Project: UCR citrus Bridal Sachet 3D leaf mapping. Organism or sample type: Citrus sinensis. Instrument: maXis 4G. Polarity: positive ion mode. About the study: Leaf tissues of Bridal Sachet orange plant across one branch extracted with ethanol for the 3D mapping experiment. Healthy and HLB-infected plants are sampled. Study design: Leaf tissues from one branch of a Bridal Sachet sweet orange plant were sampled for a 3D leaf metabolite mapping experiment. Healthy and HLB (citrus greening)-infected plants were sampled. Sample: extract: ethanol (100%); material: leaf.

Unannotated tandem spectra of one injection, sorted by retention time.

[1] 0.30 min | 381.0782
116.0705 42
124.9904 8
128.0736 8
144.0635 8
145.0293 10
147.0450 8
158.9966 9
176.0660 7
179.0240 12
188.9940 9
199.0853 8
203.0182 10
203.0421 9
204.1294 9
206.0236 11
208.1044 13
214.0519 16
217.0842 12
222.0349 7
239.0510 9
247.0643 8
263.0911 10
285.0403 12
289.0357 8
291.0686 8
295.0207 8
379.1306 110
381.0775 999

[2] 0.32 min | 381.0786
94.0644 24
97.0270 18
116.0683 108
117.0732 23
172.9713 23
176.0237 20
176.0666 32
182.9940 18
193.0158 20
201.0205 20
203.0554 29
213.0919 27
219.0278 34
221.1114 22
222.0418 21
234.0586 28
247.0998 27
267.0356 26
276.9825 19
277.0199 20
286.0314 28
287.0690 28
307.0759 40
320.0591 23
322.1431 19
378.1164 18
379.1402 146
381.0781 999

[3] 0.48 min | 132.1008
86.0953 526
87.0996 46
113.9617 48
132.1016 999

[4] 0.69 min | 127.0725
82.0180 127
98.9771 79
127.0729 999

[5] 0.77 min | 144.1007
90.0358 125
114.9599 89
125.0482 47
129.0524 65
144.1008 999

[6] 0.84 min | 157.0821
115.0863 80
117.0215 87
118.0297 73
145.0585 42
145.1285 52
146.9617 73
157.0823 999

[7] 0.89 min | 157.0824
106.9931 113
107.9411 90
121.0627 113
154.9286 90
157.0827 999

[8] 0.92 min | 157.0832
106.9953 108
125.0009 182
145.5126 98
157.0823 999

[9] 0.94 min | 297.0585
105.0103 66
105.0334 999
107.0347 63
137.0922 60
140.0595 69
153.0511 57
155.9609 52
212.0218 94
240.2388 40
248.0831 43
249.0549 46
251.0588 52
268.0074 86
276.8909 69
279.0499 300
279.2226 54
283.1774 92
287.1079 69

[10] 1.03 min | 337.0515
89.0590 25
105.0331 38
147.0473 22
155.0346 36
156.0406 29
163.0376 27
170.0213 20
185.9287 32
229.0352 35
253.0139 38
265.0198 30
288.9906 25
293.0295 32
293.9038 59
306.9218 30
312.9347 23
319.0351 33
335.0609 35
335.0921 45
335.1800 36
337.0501 999

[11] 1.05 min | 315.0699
105.0338 999
106.0348 65
117.0894 85
121.0280 82
123.0448 127
124.0487 95
137.0789 72
147.0260 75
149.0548 59
155.0316 72
155.0838 91
157.0716 65
172.0285 104
251.0523 59
297.0556 78
309.8994 72

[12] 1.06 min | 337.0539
106.0391 26
127.0753 41
129.0536 32
147.0432 38
163.0023 38
163.0342 19
169.9814 22
180.0369 31
186.9980 19
187.0183 22
191.0520 23
191.9799 31
195.0325 35
203.0380 24
205.9912 35
213.0558 22
219.0092 38
237.0383 49
270.0074 24
293.0536 41
293.9102 36
307.0838 30
319.0474 28
322.1377 30
331.0685 31
335.0570 47
335.1069 28
337.0516 999

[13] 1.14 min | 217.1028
95.0489 24
98.9738 26
105.0328 492
106.0381 66
125.1321 27
132.9763 28
147.0185 39
152.0578 41
154.9413 24
157.0799 29
163.0255 39
164.0202 36
170.0498 24
174.0014 32
175.9757 25
177.0090 37
177.0528 29
178.0530 24
181.0854 26
181.9527 24
189.0220 28
191.0594 50
198.9715 25
199.0558 28
201.0366 26
202.0571 32
202.9831 29
217.1030 999

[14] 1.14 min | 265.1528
117.0334 111
145.0321 269
146.0281 81
154.9443 81
177.0567 628
178.0538 81
203.0427 51
244.1699 98
265.1534 999

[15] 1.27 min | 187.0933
118.9392 49
129.8891 40
141.1060 49
143.0698 53
146.0540 47
147.0587 38
168.1026 28
170.0271 38
187.0937 999

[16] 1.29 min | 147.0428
102.0532 72
114.0346 75
119.0489 620
120.0225 96
120.9857 48
132.9546 111
147.0428 999

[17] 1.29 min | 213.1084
106.0360 70
135.1167 81
176.9745 76
195.1238 53
198.0612 64
213.1079 999

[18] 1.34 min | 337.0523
81.0328 60
147.0445 241
187.0293 17
196.0908 33
215.0095 27
219.0119 31
233.0216 28
233.0511 49
244.9525 27
246.0722 27
260.0484 24
294.0089 36
295.0920 35
317.1218 28
319.1301 19
334.2308 25
335.3253 24
337.0543 999

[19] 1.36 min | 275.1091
83.0489 24
86.1021 43
102.0902 31
106.0316 27
119.0282 31
143.9547 32
144.1028 35
144.1348 25
177.0517 32
217.1029 103
218.1051 52
220.0690 35
272.7065 16
273.1616 35
275.1079 999

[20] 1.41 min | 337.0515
119.0522 66
147.0418 129
160.1028 49
168.1167 49
171.0260 46
188.0663 57
189.1051 52
193.0936 118
198.9774 55
215.0104 66
237.0203 60
252.9780 77
287.1042 63
296.1792 43
329.0101 66
335.0052 49
335.1190 43
335.1893 115
337.0535 999

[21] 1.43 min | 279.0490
87.0816 82
105.0158 135
105.0330 999
106.0382 128
143.0109 59
147.0456 82
165.0534 62
174.9681 105
175.0820 59
177.0546 273
178.0520 76
192.9989 92
194.0367 105
202.1043 82
208.1071 102
221.0465 82
229.1494 82
236.0527 138
238.0552 56
247.0547 89
248.1238 72
248.9930 72
261.1224 56
263.0486 145
267.1936 59
269.0089 72
277.1221 62
279.0509 440

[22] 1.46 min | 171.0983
105.0341 135
106.0366 48
119.0267 26
133.0324 34
133.0521 89
134.0504 29
140.0574 82
140.9497 51
142.9794 46
150.9875 43
153.0174 37
153.0844 49
161.0649 106
163.0462 43
171.0996 999

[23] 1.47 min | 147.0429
91.0583 119
92.0649 109
113.9620 68
119.0486 302
123.9660 71
130.0467 71
131.9790 61
147.0430 999

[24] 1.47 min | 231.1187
159.9636 33
220.9963 50
231.1202 999

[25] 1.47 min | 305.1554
86.0958 131
114.1042 108
119.0392 77
127.0378 73
130.0528 123
130.9432 46
130.9608 85
150.9867 89
151.0708 93
153.0952 93
163.0724 77
165.0644 112
168.0661 116
174.9604 54
177.0557 147
186.8983 62
192.9766 89
197.0694 108
236.9659 58
248.1214 89
276.0944 100
288.0296 81
292.1441 81
303.1751 69
305.1546 999

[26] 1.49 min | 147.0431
91.0528 150
113.9597 101
119.0471 421
120.0375 55
127.0463 111
131.0639 69
147.0415 999

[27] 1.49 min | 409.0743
105.0326 126
106.0348 117
116.0141 103
145.0275 439
145.0609 135
162.0208 154
163.0390 182
163.1525 191
177.0492 658
194.9691 107
199.0304 168
233.0244 546
256.0684 107
259.0772 112
259.1054 191
260.0971 243
265.1510 140
269.0345 215
273.0920 117
293.0657 145
311.1093 107
341.0526 154
349.1813 131
355.1744 140
369.0148 121
407.1669 411
407.2358 140
409.0786 999

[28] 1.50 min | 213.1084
148.0553 43
177.0499 58
189.0516 49
192.9965 47
213.1077 999

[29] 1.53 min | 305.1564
114.1032 99
114.9734 137
132.9580 86
134.0358 90
145.0269 382
149.0192 94
166.0539 64
174.9723 81
175.0860 90
177.0509 926
178.0555 107
202.0874 159
206.1006 86
227.0628 69
237.1193 86
243.1934 124
248.1260 94
253.0714 159
267.0020 86
287.0845 86
287.9778 223
289.1135 47
290.1446 51
303.1085 77
303.1548 103
305.1531 999

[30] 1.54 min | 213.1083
81.0813 44
105.0338 25
125.9825 19
134.0063 29
158.9935 34
189.0513 18
192.0274 30
211.0812 49
213.1072 999

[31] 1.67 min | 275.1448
105.0327 54
177.0656 68
189.0482 75
228.0668 103
239.0634 86
249.1024 78
261.0567 103
275.1425 999

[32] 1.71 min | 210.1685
117.0886 110
135.0995 148
181.0791 110
193.1412 999

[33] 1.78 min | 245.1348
86.0967 104
105.0691 74
107.0876 78
144.9585 81
159.0988 74
211.0381 74
217.0304 130
245.1348 999

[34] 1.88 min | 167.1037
126.0437 129
129.0177 80
149.0678 49
149.0967 84
151.0207 80
151.0961 171
167.1016 999

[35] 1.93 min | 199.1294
99.0828 31
127.0750 168
141.0960 108
149.0124 80
156.9634 74
177.0701 88
183.1570 46
197.1164 49
199.1285 999

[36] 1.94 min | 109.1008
87.0072 284
96.0077 52
105.0124 147
109.0990 999

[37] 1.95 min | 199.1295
81.0711 57
91.0559 61
99.0834 76
105.9564 40
107.0756 52
121.0911 38
123.1209 55
127.0719 107
174.9697 78
181.0863 46
181.1637 46
183.1339 82
199.1287 999

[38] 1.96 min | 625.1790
303.0488 999
304.0515 197
325.0690 350
337.0675 272
338.0722 201
351.0880 284
355.0769 603
356.0852 176
367.0781 603
379.0797 153
381.0957 156
385.0946 220
397.0884 176
409.0903 232
421.0896 305
433.0891 303
440.1021 166
451.1086 305
469.1128 272
487.1243 551
505.1374 207
512.1219 147
559.1438 155
589.1519 251
607.1685 634
608.1767 253
622.0272 168
625.1783 856

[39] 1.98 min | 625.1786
302.2144 78
303.0491 999
304.0659 111
325.0682 129
326.0696 102
337.0661 91
338.0745 83
341.0583 80
349.0816 96
355.0806 316
367.0799 197
377.0746 78
379.0775 138
385.0920 81
409.0857 106
433.0910 86
439.1065 112
469.1167 163
487.1192 189
488.1288 75
505.1423 127
506.1241 99
541.1412 120
589.1641 127
607.1650 320
608.1797 96
622.0292 225
625.1807 351

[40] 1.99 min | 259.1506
81.0698 63
172.9992 56
188.1030 106
189.0158 80
192.0063 86
218.0556 66
237.0498 70
238.0339 53
259.1519 999

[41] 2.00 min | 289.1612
81.0711 78
93.0741 67
108.1239 120
111.1159 78
125.0986 92
127.1117 155
129.1248 74
144.0418 85
145.1219 53
178.0983 102
201.0678 42
209.1244 81
232.0462 42
232.0698 88
247.0805 85
268.0301 64
270.1298 78
287.1683 166
289.1626 999

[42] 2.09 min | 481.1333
103.0227 237
122.0252 267
151.0406 999
152.0439 396
193.1604 228
219.0209 218
221.0693 297
222.0550 475
234.0360 267
235.0560 218
243.0247 356
247.1187 228
250.1162 247
281.1198 406
297.0510 326
315.0401 228
317.0634 228
325.0629 336
332.1518 247
361.0938 752
374.1444 307
384.0920 228
398.1702 247
404.0307 257
427.1029 504
463.1208 950
463.4943 257
479.2494 574

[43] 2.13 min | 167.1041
95.0510 122
107.0839 59
167.1019 999

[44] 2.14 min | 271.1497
209.0590 70
242.0845 70
269.1297 54
271.1531 999

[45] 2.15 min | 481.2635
136.0699 69
147.1204 69
151.0352 94
159.1160 98
163.0479 101
169.0423 123
175.0366 174
177.0535 174
185.0485 76
190.0921 112
244.1182 116
263.1004 72
267.1177 83
279.0429 127
281.1109 214
281.2272 80
301.0691 83
311.1475 123
337.1384 72
347.1826 72
360.0576 109
376.1854 72
381.0804 76
461.2750 90
463.0912 98
466.2020 83
479.2542 76
481.2579 999

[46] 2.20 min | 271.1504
115.0053 27
152.0598 17
163.0146 14
167.1059 25
175.1142 22
179.0456 16
199.1053 24
213.0798 20
229.0681 19
230.0701 14
234.0150 15
247.0808 157
248.0851 15
265.0923 23
271.1500 999

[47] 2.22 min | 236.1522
85.0660 98
107.0734 98
109.0995 147
112.9933 75
123.9186 87
129.0588 140
145.0733 45
145.1163 113
167.0256 72
173.0540 83
173.1012 999
173.1684 57
175.1764 49
201.0759 98
202.1932 136
205.0767 60
217.1697 143
219.0969 87
236.1548 158

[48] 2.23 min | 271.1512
81.0706 13
119.0491 14
128.1113 8
163.0720 12
196.0949 13
198.1148 20
201.0760 15
216.9734 11
230.0774 6
247.0346 7
247.0750 30
248.0833 21
265.0910 22
271.1508 999

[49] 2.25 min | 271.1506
84.0416 12
146.9603 14
158.9579 10
174.0481 6
195.0822 15
199.0339 12
209.9529 7
213.1059 10
229.2177 11
231.0746 8
233.1044 8
243.0271 12
247.0830 42
263.0580 12
265.1015 8
269.1329 6
271.1506 999

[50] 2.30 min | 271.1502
166.0908 5
202.1080 6
216.0763 5
261.0307 6
271.1515 999

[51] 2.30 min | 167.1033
124.0903 84
124.9227 53
143.9968 68
151.1075 87
157.0779 129
167.1014 999
